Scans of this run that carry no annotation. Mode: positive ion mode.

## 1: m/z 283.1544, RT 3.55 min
+++ (> 20 %):
107.0477 189.1258
++ (5–20 %):
223.0908 133.0622 108.0517 135.0780 109.0972 184.1315 159.0728 245.0817

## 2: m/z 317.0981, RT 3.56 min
+++ (> 20 %):
149.0581 105.0310
++ (5–20 %):
150.0597 299.1488 170.9960 201.0547 308.1212 212.1270 297.0650 181.0421

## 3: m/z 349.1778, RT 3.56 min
+++ (> 20 %):
347.1758 313.1592 301.1119 175.0968 333.1980 167.1031 171.1234 241.0923 144.0801 312.2039

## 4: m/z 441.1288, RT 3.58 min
+++ (> 20 %):
439.2252 404.0787 135.1150 368.2842 407.1940 219.0777 265.0988 309.1971 425.2346 359.0598

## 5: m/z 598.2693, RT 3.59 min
+++ (> 20 %):
184.0714 185.0719
++ (5–20 %):
124.9978 595.3487 211.0772 317.1981 364.2131 516.1497 502.8083 246.1443

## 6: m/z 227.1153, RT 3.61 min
+++ (> 20 %):
163.1095 209.1161 149.0568 135.1154 181.1201
++ (5–20 %):
145.0978 105.0325 164.1152 121.0993 135.0798

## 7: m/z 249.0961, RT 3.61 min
+++ (> 20 %):
233.1511 208.0983 185.0879 184.0776 206.0812 177.1602 175.0679 195.0977 198.0916 231.1306

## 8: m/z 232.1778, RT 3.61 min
+++ (> 20 %):
106.0844 171.1362
++ (5–20 %):
214.1775 107.0907 127.1108 189.1127 172.1396 183.0809 212.0865 225.0653

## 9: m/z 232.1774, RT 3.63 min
+++ (> 20 %):
106.0851 171.1344
++ (5–20 %):
105.0311 107.0893 172.1419 140.0705 157.0831 193.1227 106.0370 158.0815

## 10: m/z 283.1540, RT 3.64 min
+++ (> 20 %):
107.0472 189.1258
++ (5–20 %):
108.0508 133.0646 249.1479 223.1338 243.2303 148.9969 149.0600 191.1771

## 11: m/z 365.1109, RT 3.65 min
+++ (> 20 %):
307.1519 363.1750 291.1913 192.1073 265.7532 117.0678 143.1069 225.1101 290.0921 323.1534

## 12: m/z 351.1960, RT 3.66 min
+++ (> 20 %):
349.1953
++ (5–20 %):
329.0558 193.1256 259.1634 257.0903 220.1414 255.0288 151.0327 153.0872 257.1796

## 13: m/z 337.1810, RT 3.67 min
+++ (> 20 %):
335.1833 318.1763 321.2014 139.1146 168.9872 252.0940 108.9906 171.0273 197.0521 239.1055

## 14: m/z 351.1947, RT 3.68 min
+++ (> 20 %):
349.1949 195.0961 317.2088 349.1711 203.1026 263.0917 349.1578 272.1008 141.1654 191.1029

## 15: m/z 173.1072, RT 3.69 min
+++ (> 20 %):
155.1050 109.0985 95.0844 156.1073 137.0940
++ (5–20 %):
119.0835 127.1099 99.0417 93.0675 113.0572

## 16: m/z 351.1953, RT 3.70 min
+++ (> 20 %):
349.1953
++ (5–20 %):
349.1590 317.2137 195.0991 235.1316 206.1269 115.0737 134.1047 95.0850 133.0638

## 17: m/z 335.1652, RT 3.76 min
+++ (> 20 %):
150.0608 333.2011 149.0589 309.1095 153.0919 187.0974 261.8264 165.0712 293.0691 301.1428

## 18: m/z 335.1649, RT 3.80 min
+++ (> 20 %):
149.0541 333.2001 150.0602 137.0586 317.1733 259.1312 324.1404 106.0344 333.1633 203.1463

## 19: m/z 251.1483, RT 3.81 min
+++ (> 20 %):
233.1468 194.0975 249.1424 177.1284 121.0668 222.1091 146.0268 201.0462 109.0599 227.0352

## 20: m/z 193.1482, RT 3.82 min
+++ (> 20 %):
105.0321 135.1160 123.0415
++ (5–20 %):
106.0329 177.0899 93.0690 133.0973 127.0041 145.0722 167.0826

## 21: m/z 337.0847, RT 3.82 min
+++ (> 20 %):
335.1798 125.0934
++ (5–20 %):
285.0382 275.0672 152.0875 177.0808 182.0681 305.1446 160.0674 105.0304

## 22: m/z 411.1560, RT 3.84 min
+++ (> 20 %):
217.0817
++ (5–20 %):
218.0844 223.0776 411.1594
+ (≤ 5 %):
311.1190 232.0823

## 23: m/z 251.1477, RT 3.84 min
+++ (> 20 %):
249.1437 233.1475 105.0322 222.1102 249.1070 235.1316 109.1005 173.0952 234.1569 97.9660

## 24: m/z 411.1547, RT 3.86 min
+++ (> 20 %):
217.0808 411.1608
++ (5–20 %):
351.1361 409.2464 181.0502 175.1179 395.2277 218.0846 263.0795 305.0563

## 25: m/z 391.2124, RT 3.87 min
+++ (> 20 %):
373.2197 231.1217 355.2089 374.2213 245.1366
++ (5–20 %):
227.1277 277.1353 139.0770 251.0426 203.1287

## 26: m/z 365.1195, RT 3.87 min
+++ (> 20 %):
363.2067 243.1027 289.1718 99.0454 201.0463 266.1196 305.9684 192.0054 122.1007 297.1646

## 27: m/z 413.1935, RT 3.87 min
+++ (> 20 %):
411.1591 296.0913 273.1647 105.0320 177.0888 137.0959 379.2438 185.1128 165.1301 411.2724

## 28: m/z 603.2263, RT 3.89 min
+++ (> 20 %):
365.1342 366.1373
++ (5–20 %):
261.1079 367.1381 133.0987 262.1112 265.1002
+ (≤ 5 %):
221.1336 601.1941 270.0584

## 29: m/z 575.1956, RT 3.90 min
+++ (> 20 %):
337.1026 261.1075 338.1044
++ (5–20 %):
339.1132 365.1322
+ (≤ 5 %):
262.1134 107.0852 174.0803 573.1619 137.0982

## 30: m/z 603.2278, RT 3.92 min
+++ (> 20 %):
365.1335
++ (5–20 %):
95.0482 366.1412 367.1406 261.1110 437.2655 355.1076 191.0231 453.0710 189.1264

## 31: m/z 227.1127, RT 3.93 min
+++ (> 20 %):
149.0589 127.1088 109.0989 210.1487 95.0811 127.0713 133.0964 146.0556 225.1439 151.1099

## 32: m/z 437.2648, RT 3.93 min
+++ (> 20 %):
435.2696 227.1238 435.2312 387.2580 419.2779 245.0879 150.0982 159.0427 222.1161 272.1501

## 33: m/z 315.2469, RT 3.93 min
+++ (> 20 %):
149.0579 212.1983 105.0322
++ (5–20 %):
213.2018 150.0605 313.1565 200.0664 239.1237 257.1507 261.1096

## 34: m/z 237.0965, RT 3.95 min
+++ (> 20 %):
163.0732 105.0313
++ (5–20 %):
164.0785 219.1474

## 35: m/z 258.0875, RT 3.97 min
+++ (> 20 %):
163.0737 105.0316 239.1262
++ (5–20 %):
164.0770 240.1282 178.9998
+ (≤ 5 %):
197.0095

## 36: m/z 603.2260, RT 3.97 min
+++ (> 20 %):
365.1335 366.1349
++ (5–20 %):
261.1067 367.1382 258.0988
+ (≤ 5 %):
365.1919 363.1757 295.0867 369.2185 385.1213

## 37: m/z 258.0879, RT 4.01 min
+++ (> 20 %):
163.0737 105.0309 239.1253 164.0764
++ (5–20 %):
240.1308 215.0180 256.2632 117.0893
+ (≤ 5 %):
191.0918 216.1273

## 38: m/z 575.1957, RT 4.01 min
+++ (> 20 %):
337.1025 261.1081 338.1068
++ (5–20 %):
365.1305 119.0856 262.1091 339.1021
+ (≤ 5 %):
131.0828 356.1310 193.0813

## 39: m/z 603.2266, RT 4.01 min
+++ (> 20 %):
365.1330 261.1069 366.1376
++ (5–20 %):
262.1107 367.1383
+ (≤ 5 %):
155.1010 353.0872 360.9611 182.0681 445.0975

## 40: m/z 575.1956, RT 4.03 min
+++ (> 20 %):
337.1018 261.1080 338.1053
++ (5–20 %):
365.1324 358.0800 340.0684
+ (≤ 5 %):
335.2263 262.1129 241.1572 253.0133

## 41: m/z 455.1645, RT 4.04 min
+++ (> 20 %):
261.1076 453.2109 117.0033 192.9514 262.1162 267.1259 141.0865 224.0851 279.1545 329.6654

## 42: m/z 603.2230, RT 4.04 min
+++ (> 20 %):
365.1332 261.1068 366.1353
++ (5–20 %):
262.1080
+ (≤ 5 %):
367.1407 160.9902 367.1038 366.2078 369.3113 469.1441

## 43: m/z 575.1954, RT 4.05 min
+++ (> 20 %):
337.1013 261.1077
++ (5–20 %):
358.0812 262.1104 340.0672 338.1066 160.9883 178.9996 339.1086 457.1724

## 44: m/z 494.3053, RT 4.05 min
+++ (> 20 %):
261.1070 239.1237 105.0310
++ (5–20 %):
163.0727 258.0953 240.1312 293.1647 350.1272 203.1406 343.1682

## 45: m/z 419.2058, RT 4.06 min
+++ (> 20 %):
401.2128 227.1259 231.1206 213.1089 402.2178 245.1370 383.2045
++ (5–20 %):
387.2350 217.1406 232.1292

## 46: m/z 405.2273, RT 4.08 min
+++ (> 20 %):
387.2326 245.1361 217.1411 227.1257 369.2254 171.0986 189.1108
++ (5–20 %):
388.2390 370.2304 231.1139

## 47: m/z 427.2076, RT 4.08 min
+++ (> 20 %):
310.1087 391.1120 157.0982 265.1572 311.1406 149.0989 151.0742 258.0965 361.2371 377.2643

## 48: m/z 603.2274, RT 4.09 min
+++ (> 20 %):
365.1335 261.1076 366.1378
++ (5–20 %):
262.1072 367.1340 365.2271
+ (≤ 5 %):
333.1656 338.1119 337.1110 103.0544

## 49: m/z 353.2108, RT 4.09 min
+++ (> 20 %):
351.2091 315.1982 311.0528 351.2663 158.0990 171.0663 258.0985 301.2224 330.0771 334.0551

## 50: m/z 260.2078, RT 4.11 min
+++ (> 20 %):
199.1672 106.0845
++ (5–20 %):
200.1714 201.1720 165.0774 223.1307 177.0517 217.0852 230.0829 219.0776

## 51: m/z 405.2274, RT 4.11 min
+++ (> 20 %):
387.2347 245.1361 388.2378 217.1409
++ (5–20 %):
369.2263 227.1241 171.0993 189.1107 370.2252 199.1305

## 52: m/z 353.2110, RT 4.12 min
+++ (> 20 %):
351.2110 195.0671 209.1176 183.1087 127.0713 235.1272 118.0853 163.0721 157.0856 195.1421

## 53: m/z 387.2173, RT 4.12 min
+++ (> 20 %):
171.1003 125.0944 369.2267 189.1097 171.1260 295.1847 245.1374 369.1912 227.1226 385.0761

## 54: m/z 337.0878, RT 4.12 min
+++ (> 20 %):
133.0970 335.2095 127.0377 103.8490 121.0681 206.0697 276.1431 181.1156 239.9669 261.1546

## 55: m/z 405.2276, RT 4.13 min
+++ (> 20 %):
387.2357 245.1367 369.2259 388.2398 227.1243 217.1415
++ (5–20 %):
171.0975 189.1114 389.2444 125.0936

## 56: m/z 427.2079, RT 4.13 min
+++ (> 20 %):
425.2404 425.2102 111.0780 131.0782 369.1852 97.0629 109.0652 233.0691 175.1100 254.1118

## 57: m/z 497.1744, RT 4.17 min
+++ (> 20 %):
261.1079 262.1114
++ (5–20 %):
461.3270 495.1696 259.0847 337.1062 437.1734 403.1482 419.1397 197.0493

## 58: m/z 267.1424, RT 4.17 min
+++ (> 20 %):
149.0600 127.1094 243.0877 105.0284 210.1165 207.1446 251.1618 112.0819 209.1320 109.0258

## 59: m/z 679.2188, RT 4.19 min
+++ (> 20 %):
337.1017 365.1320 366.1341
++ (5–20 %):
338.0999 335.2153 367.1482 337.3810 415.2089 160.9944 624.1330

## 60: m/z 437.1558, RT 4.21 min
+++ (> 20 %):
377.1530 435.2664
++ (5–20 %):
235.1290 378.1560 434.2504 295.1504 317.1371 379.1624 236.1309 91.0536

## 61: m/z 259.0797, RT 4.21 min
+++ (> 20 %):
105.0316 164.0755 228.1211 231.0794 154.0728 155.1060 198.0134 173.9990 172.1211 217.0783

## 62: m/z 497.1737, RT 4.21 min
+++ (> 20 %):
261.1079 259.0924 337.1063
++ (5–20 %):
262.1100 260.0963 119.0900 437.1747 390.1925 461.1389 107.0462

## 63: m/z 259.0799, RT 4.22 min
+++ (> 20 %):
215.2136 105.0378 159.0379 227.0623 257.2507 175.0602 160.0424 166.0589 123.0759 148.0811

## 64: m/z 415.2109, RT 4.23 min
+++ (> 20 %):
189.1088 227.1257 125.0941 397.2238 171.0981 261.1050 398.2234 413.2598 259.0998 107.0819

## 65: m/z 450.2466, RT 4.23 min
+++ (> 20 %):
245.1364 227.1255 415.2294
++ (5–20 %):
246.1398 416.2378 228.1303 397.2151 398.2221 430.2184 448.2553

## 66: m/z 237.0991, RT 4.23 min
+++ (> 20 %):
163.0737 105.0318
++ (5–20 %):
107.0876 106.0365 109.1027 115.0730 164.0786 165.0433 194.0495 181.0958

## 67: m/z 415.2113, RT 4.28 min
+++ (> 20 %):
227.1257 397.2180 171.1002 189.1091 125.0936 399.2281 379.2453 228.1288
++ (5–20 %):
199.1278 106.0836

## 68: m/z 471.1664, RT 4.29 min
+++ (> 20 %):
261.1065 455.2198 227.0574 227.1239 435.2592 209.0486 245.0694 469.2482 433.2811 163.0748

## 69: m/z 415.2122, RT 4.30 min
+++ (> 20 %):
227.1259 189.1075 171.0995 125.0938 397.2184 261.1056 177.1078
++ (5–20 %):
361.2237 235.1300 228.1279

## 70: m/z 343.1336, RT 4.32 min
+++ (> 20 %):
163.0737 105.0308
++ (5–20 %):
164.0777 237.0979 273.1382 151.1157 307.1936 288.1042 263.1149 323.0710

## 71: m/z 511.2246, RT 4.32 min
+++ (> 20 %):
363.2038 237.0993 345.1919 327.1832 183.0662 219.0860 201.0799 364.2083
++ (5–20 %):
509.3427 489.3084

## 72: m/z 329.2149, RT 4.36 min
+++ (> 20 %):
293.2087 149.0573 311.2186 155.1055 157.1188 105.0303 261.1094 294.2143 109.1016 275.1988

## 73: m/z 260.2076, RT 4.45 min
+++ (> 20 %):
106.0846 199.1676 242.2094
++ (5–20 %):
107.0860 139.0746 253.0860 88.0621 189.0689 202.1585 231.1699

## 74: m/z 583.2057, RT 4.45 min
+++ (> 20 %):
580.3479 581.3364 145.0961 235.1194 96.0529 129.0724 343.1571 323.1783 405.1185 95.0850

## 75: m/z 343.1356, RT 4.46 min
+++ (> 20 %):
163.0737 105.0319
++ (5–20 %):
164.0795 291.1982 255.1080 327.0822 293.2127 243.2147 105.0519 177.0883

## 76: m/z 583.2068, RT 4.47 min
+++ (> 20 %):
581.3536 297.1654 580.3060 309.1691 522.2518 337.1109 481.3664 135.0826 175.0995 105.0704

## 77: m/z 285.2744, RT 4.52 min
+++ (> 20 %):
240.2305
++ (5–20 %):
241.2323

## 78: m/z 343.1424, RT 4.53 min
+++ (> 20 %):
163.0738 105.0312
++ (5–20 %):
164.0773 136.1244 309.1917 327.1840 247.1996 341.1438 305.0125 218.1399

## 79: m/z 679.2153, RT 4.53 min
+++ (> 20 %):
365.1325 337.1009 366.1382
++ (5–20 %):
338.1046 163.0721 365.1873 429.2534 677.3516 367.2127 404.0905

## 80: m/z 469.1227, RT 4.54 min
+++ (> 20 %):
466.2512 261.1057 467.2571 115.0118 259.1760 396.1266 464.2263 125.0978 198.0328 233.0782

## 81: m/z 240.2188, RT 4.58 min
+++ (> 20 %):
163.0741 105.0318
++ (5–20 %):
164.0808 182.1004 180.1338 114.0289 211.0831 117.0688 179.1090 109.0963

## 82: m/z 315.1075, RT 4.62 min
+++ (> 20 %):
149.0581 105.0312
++ (5–20 %):
150.0610 313.1588 177.0871 177.0014 157.0887
+ (≤ 5 %):
155.1059 193.1613 248.1101

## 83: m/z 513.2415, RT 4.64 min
+++ (> 20 %):
273.1842 274.2137 461.3154 443.3070 149.0562 265.2088 207.1401 209.1032 208.1412 383.1122

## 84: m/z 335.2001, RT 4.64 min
+++ (> 20 %):
150.0615 149.0564 296.0439 226.0924 228.1058 270.1694 333.2043 292.1578 207.0641 235.1559

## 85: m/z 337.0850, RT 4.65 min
+++ (> 20 %):
335.2161 335.1792
++ (5–20 %):
171.1347 109.0641 269.1411 199.1311 283.1516 185.1230 189.0607 313.0969

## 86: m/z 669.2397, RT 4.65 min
+++ (> 20 %):
337.1010 433.2586 240.0316 105.0377 665.3727 149.0540 111.0844 181.1010 384.2067 247.9850

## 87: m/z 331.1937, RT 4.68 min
+++ (> 20 %):
149.0576 105.0310 171.1001
++ (5–20 %):
189.1110 279.1933 150.0622 120.9238 204.0853 297.2054 123.1177

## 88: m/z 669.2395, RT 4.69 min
+++ (> 20 %):
129.0673 141.0658 233.0721 170.1106 227.1400 265.1861 398.1655 483.2744 115.0054 141.1077

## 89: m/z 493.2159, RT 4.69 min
+++ (> 20 %):
145.0971 219.1335 491.2966 171.0350 372.1823 377.2239 165.1300 162.1391 204.1165 315.1934

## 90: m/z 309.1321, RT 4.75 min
+++ (> 20 %):
147.0385 161.0603 137.0561 289.1772 185.0943 119.0833 162.0655 151.1082 249.1291 235.0714

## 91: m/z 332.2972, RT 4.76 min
+++ (> 20 %):
149.0580 105.0336
++ (5–20 %):
150.0598 120.9237 261.2125 298.7016 317.1978 148.9070 169.1033 147.1171

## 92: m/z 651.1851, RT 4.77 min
+++ (> 20 %):
337.1024 338.1067
++ (5–20 %):
372.2244 649.3921 93.0640 149.0599 303.1923 469.7727 287.1735 227.1285

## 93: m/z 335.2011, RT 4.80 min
+++ (> 20 %):
149.0555 150.0654 333.1654 105.0331 316.1721 333.1994 267.0674 151.0986 158.0540 247.0779

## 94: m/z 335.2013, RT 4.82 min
+++ (> 20 %):
149.0583 333.2004 150.0580 333.1635 110.0995 280.2329 314.0473 153.0870 173.0978 249.0097

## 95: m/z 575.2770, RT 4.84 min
+++ (> 20 %):
337.1032 261.1068 387.1993 365.1315 415.2300
++ (5–20 %):
338.1042 521.2707 227.1232 558.2953 540.2812

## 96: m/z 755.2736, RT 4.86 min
+++ (> 20 %):
195.1121 131.0821 157.0856 741.4335 121.0615 734.2347 99.0414 129.0661 231.1638 256.2619

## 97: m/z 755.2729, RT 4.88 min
+++ (> 20 %):
365.1335 752.3696 195.1172 575.2473 153.0673 225.0204 285.0683 193.0756 242.1213 253.1579

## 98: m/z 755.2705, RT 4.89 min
+++ (> 20 %):
143.0820 753.4212 695.2829 155.0812 95.0482 424.2635 395.1880 435.2307 515.2297 133.0615

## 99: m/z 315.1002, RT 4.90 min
+++ (> 20 %):
149.0577 105.0322
++ (5–20 %):
177.0884 126.0135 113.0946 269.0596 147.0401 151.1084 106.0343 153.0920

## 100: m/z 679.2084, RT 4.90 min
+++ (> 20 %):
365.1324 337.1027 366.1380
++ (5–20 %):
339.1058 261.1097 339.2121 365.1858 208.1212 423.6889 158.0715

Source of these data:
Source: Homo sapiens
Instrument: maXis
Material: skin swab
Study: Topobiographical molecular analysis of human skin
